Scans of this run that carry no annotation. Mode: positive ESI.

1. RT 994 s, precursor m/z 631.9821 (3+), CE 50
very strong (50-100%): 228.4276
strong (15-50%): 196.6148,363.6905,891.4474,923.4281,1225.2477

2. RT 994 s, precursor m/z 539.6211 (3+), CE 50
very strong (50-100%): 228.4265
strong (15-50%): 158.1773,313.4948,389.3955,750.8466,1599.7924

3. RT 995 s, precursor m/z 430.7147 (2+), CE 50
very strong (50-100%): 228.4258
strong (15-50%): 124.3292,130.0870,218.4102,342.1063

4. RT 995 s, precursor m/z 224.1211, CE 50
very strong (50-100%): 58.0651,84.0442,168.0691
strong (15-50%): 86.0965

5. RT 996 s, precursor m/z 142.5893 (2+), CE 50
very strong (50-100%): 110.0711,228.4175
strong (15-50%): 84.0807
medium (4-15%): 67.0542,67.9828,69.1649,70.0647,74.8409,86.0964,167.7795,236.5360

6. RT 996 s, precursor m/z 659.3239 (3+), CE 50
very strong (50-100%): 228.4079,228.4336,911.4470
strong (15-50%): 302.5817,399.2885,911.9501,936.8566,1289.7229,1870.7594

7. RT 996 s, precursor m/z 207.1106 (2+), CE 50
very strong (50-100%): 84.0444,110.0714,228.4294
strong (15-50%): 56.0495,84.0807,228.3987
medium (4-15%): 86.8985,102.0547,119.2700,127.8710,251.9627,270.9811

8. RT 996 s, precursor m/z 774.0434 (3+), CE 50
very strong (50-100%): 228.4105
strong (15-50%): 216.9666,231.4535,317.3349,753.0532

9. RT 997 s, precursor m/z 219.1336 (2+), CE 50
very strong (50-100%): 60.0443,72.0808,74.0599,86.0963
strong (15-50%): 55.2305,56.0493,84.0809,132.1019,173.1286,228.4231
medium (4-15%): 56.3629,70.3090,118.0862,135.6639,154.2107,160.5855,201.5444,344.1298,398.9281

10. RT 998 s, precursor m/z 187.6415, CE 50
very strong (50-100%): 84.0807
strong (15-50%): 70.0651,72.0805,88.0157

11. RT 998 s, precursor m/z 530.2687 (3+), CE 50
very strong (50-100%): 228.4261
strong (15-50%): 952.1862,1067.8879

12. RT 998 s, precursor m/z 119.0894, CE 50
very strong (50-100%): 73.0841
strong (15-50%): 68.8798,72.0805,96.8914

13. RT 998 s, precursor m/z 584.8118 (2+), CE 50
very strong (50-100%): 228.4002,228.4510
strong (15-50%): 129.5210,228.3353,568.3036,799.2499,1126.3848

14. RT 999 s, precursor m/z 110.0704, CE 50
very strong (50-100%): 83.0603,110.0713
strong (15-50%): 68.9540,93.0449

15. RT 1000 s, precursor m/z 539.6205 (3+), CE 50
very strong (50-100%): 228.4276,1397.0054
strong (15-50%): 216.6602,333.4368,372.6589,438.2811

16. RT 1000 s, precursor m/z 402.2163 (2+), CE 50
very strong (50-100%): 228.4064
strong (15-50%): 129.1014,228.5198,262.5793,421.7264

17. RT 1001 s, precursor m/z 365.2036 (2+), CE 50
very strong (50-100%): 228.4066
strong (15-50%): 84.0811,94.6485,99.8609,111.0351,119.6768,127.0867,150.0031,228.4373,337.1626,386.1627,399.6203,572.2064,650.7000

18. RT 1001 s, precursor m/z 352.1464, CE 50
very strong (50-100%): 83.9692,150.0511,171.0986,234.1581

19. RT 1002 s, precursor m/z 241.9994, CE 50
very strong (50-100%): 84.0809,141.1016,225.1603
strong (15-50%): 86.0965,112.0764,113.1073,218.9842,236.0390

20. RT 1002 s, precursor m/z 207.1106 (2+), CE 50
very strong (50-100%): 110.0712,228.4172
strong (15-50%): 84.0439,84.0807
medium (4-15%): 56.9845,74.5493,119.7718,130.0506,317.0237,392.1563

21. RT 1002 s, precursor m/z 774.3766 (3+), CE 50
very strong (50-100%): 228.4171
strong (15-50%): 228.3509,228.3922,228.4792,265.2331,363.1041,1094.2722,2237.5466
medium (4-15%): 207.0512

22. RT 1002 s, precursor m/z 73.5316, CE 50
very strong (50-100%): 56.0494
strong (15-50%): 56.0577,57.0335
medium (4-15%): 43.6423,44.7357,49.5139,54.7125,63.9499,65.1935

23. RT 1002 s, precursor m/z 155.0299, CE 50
very strong (50-100%): 67.9981,84.0807,86.0087,86.0963,104.0197,114.0035,132.0142
strong (15-50%): 68.9822,86.9924,91.0775

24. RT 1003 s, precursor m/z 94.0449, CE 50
very strong (50-100%): 62.0237,71.0290
medium (4-15%): 42.0337,82.0138
weak (0-4%): 53.0186

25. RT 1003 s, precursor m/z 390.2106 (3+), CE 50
very strong (50-100%): 228.4257
strong (15-50%): 192.6272,196.5845

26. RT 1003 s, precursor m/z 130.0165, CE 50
very strong (50-100%): 84.0806
strong (15-50%): 84.0443
medium (4-15%): 56.0494

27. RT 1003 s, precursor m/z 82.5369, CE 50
very strong (50-100%): 48.7721,52.5055,60.8512

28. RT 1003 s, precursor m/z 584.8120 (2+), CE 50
very strong (50-100%): 228.4175
medium (4-15%): 131.0178,375.8668,455.1720,584.8121

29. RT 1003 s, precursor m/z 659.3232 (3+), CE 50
very strong (50-100%): 228.4253
strong (15-50%): 305.6848,359.8834,554.2689,951.3275,1353.4928

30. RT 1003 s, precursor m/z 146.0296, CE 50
very strong (50-100%): 57.0337,71.9518,81.0888,93.8926,100.0223

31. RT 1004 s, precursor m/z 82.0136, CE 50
very strong (50-100%): 45.9104,58.3527

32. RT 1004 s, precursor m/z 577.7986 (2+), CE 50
very strong (50-100%): 228.4278
strong (15-50%): 153.6673,176.7539,207.8180,404.7902

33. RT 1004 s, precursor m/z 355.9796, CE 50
very strong (50-100%): 228.4168
strong (15-50%): 51.2498,125.6964,136.8496,179.4812,184.4490,229.6884

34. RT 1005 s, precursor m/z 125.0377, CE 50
very strong (50-100%): 42.9847,84.0113,102.0218
strong (15-50%): 101.0145

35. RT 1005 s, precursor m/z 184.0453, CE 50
very strong (50-100%): 70.0650
strong (15-50%): 48.2430,50.7120,51.0119,52.8501,57.5719,63.3276,81.1589,84.1187,120.4721,162.2513

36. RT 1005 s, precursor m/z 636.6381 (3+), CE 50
very strong (50-100%): 228.4112
strong (15-50%): 188.4788,191.2462,218.2775,566.9344,935.0205,1006.7503
medium (4-15%): 210.6973,383.0641

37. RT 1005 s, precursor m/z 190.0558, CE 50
very strong (50-100%): 107.8712,111.0235,115.0242,115.9592,143.0182,162.0615,190.0566

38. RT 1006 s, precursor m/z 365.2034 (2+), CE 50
very strong (50-100%): 84.0807,127.0863,228.4141,447.2311
strong (15-50%): 112.5343,126.3478,129.1031,188.5972,265.6700,276.0871,644.1644

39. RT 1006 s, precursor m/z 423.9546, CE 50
very strong (50-100%): 58.5110,76.5496,101.8348,228.3787,228.4550,228.6376,230.6726,240.9514

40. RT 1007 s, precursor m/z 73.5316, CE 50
very strong (50-100%): 56.0495
strong (15-50%): 56.0575,57.0335
medium (4-15%): 45.5574,46.0651,70.3283

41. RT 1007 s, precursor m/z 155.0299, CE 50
very strong (50-100%): 84.0806,86.0091,86.0966,114.0037,132.0142
strong (15-50%): 40.9619

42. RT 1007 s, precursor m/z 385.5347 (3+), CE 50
very strong (50-100%): 228.4172
medium (4-15%): 173.2102,178.5234,797.4852

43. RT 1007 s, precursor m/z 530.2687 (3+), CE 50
very strong (50-100%): 228.4022,228.4281,265.9886,320.1326,1288.9523
strong (15-50%): 282.2010,588.0368,1192.8269

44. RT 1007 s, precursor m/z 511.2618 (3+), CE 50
very strong (50-100%): 228.4176
strong (15-50%): 190.7296,749.4844,1417.1566

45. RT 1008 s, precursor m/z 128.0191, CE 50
very strong (50-100%): 82.0650
strong (15-50%): 55.0541
medium (4-15%): 100.0759

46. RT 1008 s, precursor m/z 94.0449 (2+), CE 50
very strong (50-100%): 62.0237,71.0290
strong (15-50%): 73.5318,82.5372
medium (4-15%): 47.3315,50.5159,54.4104,59.5211,62.5243,67.0216,71.5296,76.0205,82.0138,94.0450
weak (0-4%): 83.3290,122.7745

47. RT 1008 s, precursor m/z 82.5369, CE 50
very strong (50-100%): 60.1911,63.7929

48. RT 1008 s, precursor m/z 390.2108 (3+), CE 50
very strong (50-100%): 228.4040
strong (15-50%): 228.4351,338.7854,407.5327,1124.6248

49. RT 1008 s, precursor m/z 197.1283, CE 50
very strong (50-100%): 70.0649,84.0441,98.0601,129.8788,197.1299
strong (15-50%): 82.0090

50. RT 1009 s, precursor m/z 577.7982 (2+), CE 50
very strong (50-100%): 228.4172
medium (4-15%): 127.0865,129.1032,650.2311,769.3798

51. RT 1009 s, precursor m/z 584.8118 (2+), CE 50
very strong (50-100%): 228.4085
strong (15-50%): 228.4397,584.8120,1137.9011
medium (4-15%): 175.5869,185.0180

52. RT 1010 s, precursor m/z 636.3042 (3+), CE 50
very strong (50-100%): 228.4050,228.4359
strong (15-50%): 232.6363,390.0257,400.2045,472.1130,1000.5745,1179.3319

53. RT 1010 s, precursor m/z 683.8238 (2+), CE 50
very strong (50-100%): 228.4050
strong (15-50%): 228.4353,262.3153,315.9699,485.7478,494.9225,691.2040,1027.0724

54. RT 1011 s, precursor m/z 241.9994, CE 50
very strong (50-100%): 84.0807,85.0394,86.0965,225.1602
strong (15-50%): 141.1024,192.1901,197.1646

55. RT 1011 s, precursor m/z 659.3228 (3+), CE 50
very strong (50-100%): 228.4090
strong (15-50%): 272.3765,392.9930,490.3362,944.7664,999.3576
medium (4-15%): 440.7796

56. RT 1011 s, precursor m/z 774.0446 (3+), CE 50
very strong (50-100%): 228.4208,752.7105,753.0498
strong (15-50%): 185.7398,964.5713,1536.2720,1570.6487

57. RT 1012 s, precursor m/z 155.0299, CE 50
very strong (50-100%): 44.0496,67.9980,84.0809,86.0087,86.0966
strong (15-50%): 67.0869,115.1276,137.9963

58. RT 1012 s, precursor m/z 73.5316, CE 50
very strong (50-100%): 56.0494,57.0334
strong (15-50%): 56.0576
medium (4-15%): 41.1566,60.7310

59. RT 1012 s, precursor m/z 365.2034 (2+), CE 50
very strong (50-100%): 228.4281
strong (15-50%): 91.8289,107.7513,228.3970,394.0088

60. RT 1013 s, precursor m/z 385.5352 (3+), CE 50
very strong (50-100%): 228.4094
strong (15-50%): 136.3634,154.9094,213.3092,743.8589,868.3403

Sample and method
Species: Escherichia coli
MS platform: Thermo Orbitrap Exploris 240
Material: culture supernatant
Time: 0 h
Dose: 4x MIC
Strain: clinical isolate
Project: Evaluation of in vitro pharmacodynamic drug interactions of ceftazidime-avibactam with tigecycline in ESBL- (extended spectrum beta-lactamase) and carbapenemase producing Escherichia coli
